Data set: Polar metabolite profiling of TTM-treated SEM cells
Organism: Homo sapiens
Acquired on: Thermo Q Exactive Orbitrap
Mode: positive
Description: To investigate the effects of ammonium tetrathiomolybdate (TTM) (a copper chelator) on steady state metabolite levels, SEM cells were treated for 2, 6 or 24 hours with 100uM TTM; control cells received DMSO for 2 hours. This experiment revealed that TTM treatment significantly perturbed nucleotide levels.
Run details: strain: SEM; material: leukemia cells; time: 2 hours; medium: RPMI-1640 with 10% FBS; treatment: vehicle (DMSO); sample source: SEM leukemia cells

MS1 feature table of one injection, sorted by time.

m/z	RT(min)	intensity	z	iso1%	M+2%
277.201	1.61	2.1e5	-	-	-
395.293	1.63	5.6e5	-	-	-
401.208	1.63	4.9e5	-	-	-
780.590	1.63	4.2e5	-	-	-
356.244	1.63	4.1e5	-	-	-
817.653	1.63	3.9e5	-	-	-
530.290	1.63	2.9e5	-	-	-
255.160	1.63	2.8e5	-	-	-
358.369	1.63	2.6e5	-	-	-
826.633	1.63	2.5e5	-	-	-
546.357	1.63	2.2e5	-	-	-
121.101	1.63	1.6e5	-	-	-
525.376	1.65	6.5e5	-	-	-
105.034	1.65	4.7e5	-	-	-
732.610	1.65	4.6e5	-	-	-
648.630	1.65	4.2e5	1	47	-
445.247	1.65	4.1e5	-	-	-
847.673	1.65	3.9e5	-	-	-
209.154	1.65	3.3e5	-	-	-
357.216	1.65	3.2e5	-	-	-
286.202	1.65	3.0e5	-	-	-
284.186	1.65	2.7e5	-	-	-
260.165	1.65	2.5e5	-	-	-
438.380	1.65	2.4e5	-	-	-
343.189	1.65	2.4e5	-	-	-
314.233	1.65	1.7e5	-	-	-
118.065	1.67	9.0e5	-	-	-
373.177	1.67	8.4e5	-	-	-
195.102	1.67	6.2e5	-	-	-
239.128	1.67	6.0e5	-	-	-
181.123	1.67	4.6e5	-	-	-
810.681	1.67	4.4e5	-	-	-
327.228	1.67	4.0e5	-	-	-
717.593	1.67	3.8e5	-	-	-
153.091	1.67	3.5e5	-	-	-
677.556	1.67	3.0e5	-	-	-
482.326	1.67	3.0e5	-	-	-
972.737	1.67	2.9e5	-	-	-
239.165	1.67	2.9e5	-	-	-
109.102	1.67	2.6e5	-	-	-
181.086	1.67	2.6e5	-	-	-
211.170	1.67	1.9e5	-	-	-
167.107	1.67	1.9e5	-	-	-
702.542	1.69	9.2e5	-	-	-
267.160	1.69	6.4e5	-	-	-
378.988	1.69	2.4e5	-	-	-
283.155	1.69	2.4e5	-	-	-
570.357	1.69	2.3e5	-	-	-
279.181	1.69	2.1e5	-	-	-
448.365	1.69	1.9e5	-	-	-
326.254	1.69	1.9e5	-	-	-
394.354	1.69	1.6e5	-	-	-
846.669	1.71	7.4e5	-	-	-
266.176	1.71	6.9e5	-	-	-
237.149	1.71	6.4e5	-	-	-
343.223	1.71	4.0e5	-	-	-
473.266	1.71	3.7e5	-	-	-
253.144	1.71	3.6e5	-	-	-
384.297	1.71	3.6e5	-	-	-
293.196	1.71	3.1e5	-	-	-
207.160	1.71	3.0e5	-	-	-
316.212	1.71	3.0e5	-	-	-
113.060	1.71	2.8e5	-	-	-
494.326	1.71	2.8e5	-	-	-
286.250	1.71	2.7e5	-	-	-
596.574	1.71	2.1e5	-	-	-
197.154	1.71	1.7e5	-	-	-
101.060	1.71	1.7e5	-	-	-
205.159	1.73	5.1e5	-	-	-
191.165	1.73	4.8e5	-	-	-
295.212	1.73	3.7e5	-	-	-
480.310	1.73	3.0e5	-	-	-
268.191	1.73	2.3e5	-	-	-
252.189	1.73	2.3e5	-	-	-
383.219	1.73	2.3e5	-	-	-
254.176	1.73	2.0e5	-	-	-
176.071	1.75	9.5e5	-	-	-
815.696	1.75	4.8e5	-	-	-
497.345	1.75	4.2e5	-	-	-
229.200	1.75	3.6e5	-	-	-
564.361	1.75	2.0e5	-	-	-
285.170	1.77	4.7e5	-	-	-
544.342	1.77	3.1e5	-	-	-
476.308	1.77	2.4e5	-	-	-
249.149	1.77	2.0e5	-	-	-
220.134	1.77	2.0e5	-	-	-
185.165	1.77	1.9e5	-	-	-
330.228	1.77	1.8e5	-	-	-
175.124	1.77	1.8e5	-	-	-
760.221	1.77	1.7e5	-	-	-
630.555	1.79	1.4e5	-	-	-
331.003	1.79	1.3e5	-	-	-
228.160	1.81	1.8e5	-	-	-
269.100	1.82	4.2e5	-	-	-
428.277	1.82	2.0e5	-	-	-
432.281	1.84	3.4e5	-	-	-
208.170	1.84	2.4e5	-	-	-
217.108	1.84	1.6e5	-	-	-
487.101	1.86	1.4e5	-	-	-
163.133	1.88	2.0e5	-	-	-
690.508	1.88	1.4e5	-	-	-
388.255	1.90	4.8e5	-	-	-
787.668	1.90	4.0e5	-	-	-
281.140	1.90	3.4e5	-	-	-
211.097	1.90	1.6e5	-	-	-
222.149	1.90	1.5e5	-	-	-
781.594	1.90	1.4e5	-	-	-
114.111	1.90	1.3e5	-	-	-
194.085	1.90	1.3e5	-	-	-
814.689	1.92	8.7e5	-	-	-
309.127	1.92	3.4e5	-	-	-
274.275	1.92	2.0e5	-	-	-
889.581	1.92	1.5e5	-	-	-
501.117	1.94	2.2e5	-	-	-
313.177	1.94	1.6e5	-	-	-
316.212	1.96	1.4e5	-	-	-
266.076	1.98	4.4e5	-	-	-
154.991	1.98	2.4e5	-	-	-
473.085	1.98	2.0e5	-	-	-
230.248	1.98	1.6e5	-	-	-
774.543	2.00	1.6e5	-	-	-
870.695	2.00	1.5e5	-	-	-
223.154	2.00	1.4e5	-	-	-
570.459	2.00	1.1e5	-	-	-
114.038	2.02	1.3e5	-	-	-
123.117	2.02	1.2e5	-	-	-
250.063	2.04	2.5e5	-	-	-
448.365	2.04	2.3e5	-	-	-
146.981	2.04	2.2e5	-	-	-
461.064	2.04	2.1e5	-	-	-
424.365	2.04	1.8e5	-	-	-
302.244	2.05	3.3e5	-	-	-
356.015	2.05	2.4e5	-	-	-
758.223	2.05	1.8e5	-	-	-
220.134	2.05	1.6e5	-	-	-
198.186	2.05	1.4e5	-	-	-
512.417	2.05	1.2e5	-	-	-
294.228	2.05	1.1e5	-	-	-
116.107	2.05	1.0e5	-	-	-
244.191	2.07	7.2e5	-	-	-
343.296	2.07	3.4e5	-	-	-
168.139	2.07	2.7e5	-	-	-
269.186	2.07	2.2e5	-	-	-
181.170	2.07	2.1e5	-	-	-
272.186	2.07	2.1e5	-	-	-
628.539	2.07	1.6e5	-	-	-
225.160	2.07	1.5e5	-	-	-
267.180	2.07	1.4e5	-	-	-
135.102	2.09	3.0e5	-	-	-
85.076	2.09	2.5e5	-	-	-
91.053	2.09	1.7e5	-	-	-
289.249	2.09	1.5e5	-	-	-
436.343	2.09	1.5e5	-	-	-
225.197	2.11	1.7e5	-	-	-
216.196	2.11	1.3e5	-	-	-
193.144	2.13	3.4e5	-	-	-
236.048	2.13	1.9e5	-	-	-
197.118	2.13	1.2e5	-	-	-
214.144	2.15	1.5e5	-	-	-
300.202	2.17	5.3e5	-	-	-
427.097	2.17	2.3e5	-	-	-
212.165	2.17	2.1e5	-	-	-
812.676	2.17	1.4e5	-	-	-
883.611	2.17	1.2e5	-	-	-
344.228	2.19	5.6e5	-	-	-
251.176	2.19	4.4e5	-	-	-
266.223	2.19	2.3e5	-	-	-
388.395	2.19	2.1e5	-	-	-
332.352	2.19	2.1e5	-	-	-
237.160	2.19	1.7e5	-	-	-
533.352	2.19	1.6e5	-	-	-
516.010	2.19	1.6e5	-	-	-
685.204	2.19	1.6e5	-	-	-
596.574	2.19	1.6e5	-	-	-
816.574	2.19	1.5e5	-	-	-
789.546	2.19	1.5e5	-	-	-
368.265	2.19	1.4e5	-	-	-
814.560	2.19	1.4e5	-	-	-
166.123	2.19	1.3e5	-	-	-
214.181	2.19	1.3e5	-	-	-
887.566	2.19	1.2e5	-	-	-
908.618	2.19	1.2e5	-	-	-
283.176	2.21	4.9e5	-	-	-
310.250	2.21	3.3e5	-	-	-
193.003	2.21	1.6e5	-	-	-
222.032	2.23	6.3e5	-	-	-
816.704	2.23	2.3e5	-	-	-
788.677	2.23	2.2e5	-	-	-
330.125	2.23	2.2e5	-	-	-
241.155	2.23	1.5e5	-	-	-
749.585	2.23	1.4e5	-	-	-
123.041	2.23	1.2e5	-	-	-
302.197	2.25	5.0e5	-	-	-
445.053	2.25	4.8e5	-	-	-
326.245	2.25	1.3e5	-	-	-
284.207	2.25	1.2e5	-	-	-
503.107	2.27	2.4e5	-	-	-
193.134	2.27	2.4e5	-	-	-
445.384	2.27	1.5e5	-	-	-
706.684	2.27	1.5e5	-	-	-
445.248	2.27	1.1e5	-	-	-
256.176	2.29	5.2e5	-	-	-
174.149	2.29	2.7e5	-	-	-
224.029	2.29	2.0e5	-	-	-
367.007	2.29	1.8e5	-	-	-
336.312	2.29	1.5e5	-	-	-
812.545	2.29	1.4e5	-	-	-
212.129	2.29	1.3e5	-	-	-
452.396	2.29	1.2e5	-	-	-
154.123	2.29	1.2e5	-	-	-
468.976	2.31	1.9e5	-	-	-
252.160	2.31	1.6e5	-	-	-
154.106	2.31	1.6e5	-	-	-
132.102	2.31	1.3e5	-	-	-
196.098	2.31	1.3e5	-	-	-
195.139	2.31	1.3e5	-	-	-
501.117	2.32	1.0e5	-	-	-
365.010	2.34	1.8e5	-	-	-
658.083	2.34	1.3e5	-	-	-
125.097	2.34	1.1e5	-	-	-
411.287	2.34	1.1e5	-	-	-
267.171	2.36	2.0e5	-	-	-
202.054	2.36	1.7e5	-	-	-
403.307	2.36	1.2e5	-	-	-
476.007	2.36	1.1e5	-	-	-
154.050	2.38	8.9e5	-	-	-
336.065	2.38	2.4e5	-	-	-
198.150	2.38	2.3e5	-	-	-
446.994	2.38	1.6e5	-	-	-
171.186	2.38	1.5e5	-	-	-
161.108	2.38	1.2e5	-	-	-
183.102	2.38	1.1e5	-	-	-
476.308	2.38	1.1e5	-	-	-
305.269	2.38	9.5e4	-	-	-
240.181	2.40	3.3e5	-	-	-
212.150	2.40	2.9e5	-	-	-
177.113	2.40	2.5e5	-	-	-
85.076	2.40	2.4e5	-	-	-
337.105	2.40	1.3e5	-	-	-
211.170	2.40	1.2e5	-	-	-
87.092	2.40	1.2e5	-	-	-
327.229	2.40	1.1e5	-	-	-
190.098	2.44	1.4e5	-	-	-
205.087	2.44	1.4e5	-	-	-
169.086	2.44	1.2e5	-	-	-
301.119	2.46	2.5e5	-	-	-
356.015	2.46	1.6e5	-	-	-
152.107	2.46	1.5e5	-	-	-
437.049	2.46	1.5e5	-	-	-
140.090	2.46	1.4e5	-	-	-
136.064	2.46	1.4e5	-	-	-
265.083	2.46	1.3e5	-	-	-
228.160	2.46	1.3e5	-	-	-
208.170	2.46	1.2e5	-	-	-
168.103	2.46	9.7e4	-	-	-
124.076	2.48	4.0e5	-	-	-
169.134	2.48	2.7e5	-	-	-
208.017	2.48	2.2e5	-	-	-
163.133	2.48	1.4e5	-	-	-
225.160	2.48	1.3e5	-	-	-
210.101	2.48	1.2e5	-	-	-
400.245	2.48	9.6e4	-	-	-
182.045	2.50	4.3e5	-	-	-
332.315	2.50	3.1e5	-	-	-
287.140	2.50	1.9e5	-	-	-
237.161	2.50	1.1e5	-	-	-
182.082	2.52	6.4e5	-	-	-
489.092	2.52	3.8e5	-	-	-
148.087	2.52	3.5e5	-	-	-
362.370	2.52	3.5e5	-	-	-
568.994	2.52	2.7e5	-	-	-
181.027	2.52	2.0e5	-	-	-
180.102	2.52	1.8e5	-	-	-
252.189	2.52	1.5e5	-	-	-
123.041	2.52	1.3e5	-	-	-
384.297	2.52	1.1e5	-	-	-
181.171	2.52	1.0e5	-	-	-
147.092	2.54	2.7e5	-	-	-
357.089	2.54	2.6e5	-	-	-
122.072	2.54	1.5e5	-	-	-
241.083	2.54	1.1e5	-	-	-
140.035	2.56	9.3e5	-	-	-
431.038	2.56	5.1e5	-	-	-
294.055	2.56	2.6e5	-	-	-
174.113	2.56	1.3e5	-	-	-
431.386	2.56	1.2e5	-	-	-
196.134	2.56	1.2e5	-	-	-
130.087	2.59	3.1e5	-	-	-
212.129	2.59	1.2e5	-	-	-
168.124	2.61	8.4e5	-	-	-
366.076	2.61	7.1e5	1	14	-
110.060	2.61	6.1e5	-	-	-
183.113	2.61	4.0e5	-	-	-
89.060	2.61	4.0e5	-	-	-
518.126	2.61	1.9e5	-	-	-
198.113	2.61	1.6e5	-	-	-
314.181	2.61	1.6e5	-	-	-
112.095	2.61	1.2e5	-	-	-
261.122	2.61	9.7e4	-	-	-
150.075	2.61	8.9e4	-	-	-
207.125	2.63	2.2e5	-	-	-
227.184	2.63	1.3e5	-	-	-
761.995	2.65	1.6e5	-	-	-
99.056	2.65	1.2e5	-	-	-
235.072	2.65	1.1e5	-	-	-
268.961	2.67	3.8e5	-	-	-
158.101	2.67	1.4e5	-	-	-
331.003	2.67	1.0e5	-	-	-
177.066	2.69	5.9e5	-	-	-
123.092	2.69	2.4e5	-	-	-
335.342	2.69	1.4e5	-	-	-
273.124	2.69	1.2e5	-	-	-
224.029	2.69	1.2e5	-	-	-
233.093	2.69	1.2e5	-	-	-
151.087	2.71	7.2e5	-	-	-
349.111	2.71	3.4e5	-	-	-
133.086	2.71	2.2e5	-	-	-
213.124	2.71	1.9e5	-	-	-
196.155	2.71	1.9e5	-	-	-
154.123	2.71	1.3e5	-	-	-
240.143	2.71	1.1e5	-	-	-
126.055	2.71	1.1e5	-	-	-
161.108	2.71	1.1e5	-	-	-
533.352	2.71	1.0e5	-	-	-
251.047	2.71	9.3e4	-	-	-
96.045	2.73	7.0e5	-	-	-
210.077	2.73	3.3e5	-	-	-
100.076	2.73	3.0e5	-	-	-
166.050	2.73	2.3e5	-	-	-
368.426	2.73	2.3e5	-	-	-
155.118	2.73	2.0e5	-	-	-
133.076	2.73	1.7e5	-	-	-
303.135	2.73	1.7e5	-	-	-
449.339	2.73	1.7e5	-	-	-
211.145	2.73	1.6e5	-	-	-
142.087	2.73	1.6e5	-	-	-
243.038	2.73	1.5e5	-	-	-
263.103	2.73	1.4e5	-	-	-
282.098	2.73	1.4e5	-	-	-
297.193	2.73	1.2e5	-	-	-
338.082	2.73	1.2e5	-	-	-
182.093	2.75	6.6e5	-	-	-
298.098	2.75	3.8e5	-	-	-
124.064	2.75	2.3e5	-	-	-
136.040	2.75	1.7e5	-	-	-
229.091	2.75	1.6e5	-	-	-
183.150	2.75	1.4e5	-	-	-
452.396	2.75	1.3e5	-	-	-
332.305	2.75	1.3e5	-	-	-
191.093	2.75	1.3e5	-	-	-
195.114	2.75	1.3e5	-	-	-
236.104	2.75	1.2e5	-	-	-
226.108	2.75	1.1e5	-	-	-
196.061	2.77	5.0e5	-	-	-
154.087	2.77	2.9e5	-	-	-
164.082	2.77	2.5e5	-	-	-
155.073	2.77	2.4e5	-	-	-
157.050	2.77	2.3e5	-	-	-
304.319	2.77	1.9e5	-	-	-
208.155	2.77	1.9e5	-	-	-
250.052	2.77	1.7e5	-	-	-
156.102	2.77	1.5e5	-	-	-
192.077	2.77	1.4e5	-	-	-
171.186	2.77	1.3e5	-	-	-
174.056	2.77	1.0e5	-	-	-
155.075	2.79	6.4e5	-	-	-
91.055	2.79	4.3e5	-	-	-
332.353	2.79	3.2e5	-	-	-
184.098	2.79	3.1e5	-	-	-
332.349	2.79	1.9e5	-	-	-
193.098	2.79	1.8e5	-	-	-
259.056	2.79	1.4e5	-	-	-
143.155	2.79	1.4e5	-	-	-
468.391	2.79	1.3e5	-	-	-
306.307	2.81	8.6e5	-	-	-
270.149	2.81	7.7e5	-	-	-
155.087	2.81	4.6e5	-	-	-
155.091	2.81	2.6e5	-	-	-
154.045	2.81	2.2e5	-	-	-
125.108	2.81	1.8e5	-	-	-
226.160	2.81	1.6e5	-	-	-
309.109	2.81	9.7e4	-	-	-
202.181	2.83	9.0e5	-	-	-
157.061	2.83	7.8e5	-	-	-
156.079	2.83	7.6e5	-	-	-
197.129	2.83	2.5e5	-	-	-
343.006	2.83	2.2e5	-	-	-
208.061	2.83	2.0e5	-	-	-
235.108	2.83	1.5e5	-	-	-
120.048	2.83	1.5e5	-	-	-
96.081	2.83	1.4e5	-	-	-
198.096	2.83	1.3e5	-	-	-
107.061	2.85	8.0e5	-	-	-
159.077	2.85	7.0e5	-	-	-
163.068	2.85	2.2e5	-	-	-
304.282	2.85	2.2e5	-	-	-
163.087	2.85	2.0e5	-	-	-
134.082	2.85	1.4e5	-	-	-
153.092	2.85	1.3e5	-	-	-
168.077	2.85	1.2e5	-	-	-
